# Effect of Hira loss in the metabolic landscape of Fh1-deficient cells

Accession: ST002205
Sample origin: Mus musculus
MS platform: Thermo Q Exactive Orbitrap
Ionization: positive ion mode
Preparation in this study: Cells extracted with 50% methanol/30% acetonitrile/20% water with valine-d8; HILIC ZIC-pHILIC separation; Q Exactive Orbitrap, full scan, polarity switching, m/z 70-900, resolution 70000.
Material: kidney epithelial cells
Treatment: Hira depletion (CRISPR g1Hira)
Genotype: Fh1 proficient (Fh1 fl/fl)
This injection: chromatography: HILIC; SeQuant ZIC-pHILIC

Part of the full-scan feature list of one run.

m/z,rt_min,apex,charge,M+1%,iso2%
230.908,16.97,2.5e5,-,-,-
98.983,16.97,2.4e5,-,-,-
322.832,16.99,2.0e6,-,-,-
202.892,16.99,1.4e6,-,-,-
244.884,16.99,1.2e6,-,-,-
388.803,16.99,1.1e6,-,-,-
428.822,16.99,9.1e5,-,-,-
122.945,16.99,9.0e5,-,-,-
96.928,16.99,8.5e5,-,-,-
494.768,16.99,7.9e5,-,-,-
450.804,16.99,7.4e5,-,-,-
534.786,16.99,6.7e5,-,-,-
472.786,16.99,6.2e5,-,-,-
324.830,16.99,4.2e5,-,-,-
534.760,16.99,4.1e5,-,-,-
390.866,16.99,3.7e5,-,-,-
414.846,16.99,3.7e5,-,-,-
556.768,16.99,3.5e5,-,-,-
658.786,16.99,3.3e5,-,-,-
578.750,16.99,3.1e5,-,-,-
138.919,16.99,2.9e5,-,-,-
696.742,16.99,2.4e5,-,-,-
496.766,16.99,2.4e5,-,-,-
243.980,17.00,1.5e6,-,-,-
366.821,17.00,1.4e6,-,-,-
574.805,17.00,9.4e5,-,-,-
178.873,17.00,9.0e5,-,-,-
512.804,17.00,8.7e5,-,-,-
344.839,17.00,8.3e5,-,-,-
284.837,17.00,7.7e5,-,-,-
144.932,17.00,5.7e5,-,-,-
218.866,17.00,4.4e5,-,-,-
368.819,17.00,3.8e5,-,-,-
272.033,17.00,3.3e5,-,-,-
382.796,17.00,3.2e5,-,-,-
612.760,17.00,3.2e5,-,-,-
488.759,17.00,2.5e5,-,-,-
444.770,17.00,2.5e5,-,-,-
528.778,17.00,2.4e5,-,-,-
490.822,17.00,2.4e5,-,-,-
466.778,17.00,2.2e5,-,-,-
216.868,17.02,1.6e6,-,-,-
325.177,17.02,7.4e5,-,-,-
298.813,17.02,6.0e5,-,-,-
260.857,17.02,4.9e5,-,-,-
338.806,17.02,3.5e5,-,-,-
590.778,17.02,3.2e5,-,-,-
242.878,17.02,2.8e5,-,-,-
404.777,17.02,2.6e5,-,-,-
390.801,17.02,2.6e5,-,-,-
444.796,17.02,2.4e5,-,-,-
182.949,17.02,2.4e5,-,-,-
346.838,17.02,2.2e5,-,-,-
198.923,17.04,6.2e5,-,-,-
180.904,17.04,5.2e5,-,-,-
83.060,17.06,2.4e6,-,-,-
124.087,17.06,2.0e6,-,-,-
366.961,17.06,5.5e5,-,-,-
196.878,17.06,2.2e5,-,-,-
368.958,17.06,2.2e5,-,-,-
364.963,17.08,6.1e5,-,-,-
245.978,17.08,2.1e5,-,-,-
288.006,17.10,3.4e5,-,-,-
124.087,17.14,1.6e6,-,-,-
421.173,17.16,1.1e6,1,23,-
232.040,17.16,5.0e5,-,-,-
126.103,17.22,2.6e5,-,-,-
118.086,17.24,7.5e5,-,-,-
617.822,17.24,2.5e5,-,-,-
83.060,17.26,2.0e6,-,-,-
88.076,17.26,1.5e6,-,-,-
147.162,17.26,2.7e5,-,-,-
147.168,17.30,1.6e6,-,-,-
74.097,17.30,1.2e6,-,-,-
212.081,17.32,4.3e5,-,-,-
124.087,17.34,1.7e6,-,-,-
102.128,17.36,1.3e6,-,-,-
212.078,17.36,2.5e5,-,-,-
139.050,17.36,2.3e5,-,-,-
88.076,17.40,2.0e6,-,-,-
90.091,17.42,1.5e6,-,-,-
139.050,17.42,2.3e5,-,-,-
461.138,17.43,7.1e5,-,-,-
706.081,17.43,2.3e5,-,-,-
277.199,17.43,2.2e5,-,-,-
141.113,17.45,2.6e5,-,-,-
226.904,17.45,2.5e5,-,-,-
186.912,17.45,2.3e5,-,-,-
207.124,17.47,3.3e5,-,-,-
308.091,17.49,3.4e5,-,-,-
618.072,17.51,3.4e5,-,-,-
212.130,17.51,2.1e5,-,-,-
144.982,17.53,2.7e6,-,-,-
90.091,17.53,2.5e6,1,5,-
124.087,17.53,2.5e6,1,6,-
136.112,17.53,2.3e6,-,-,-
74.097,17.53,2.1e6,-,-,-
89.107,17.53,1.5e6,-,-,-
143.081,17.53,1.5e6,-,-,-
125.071,17.53,1.3e6,-,-,-
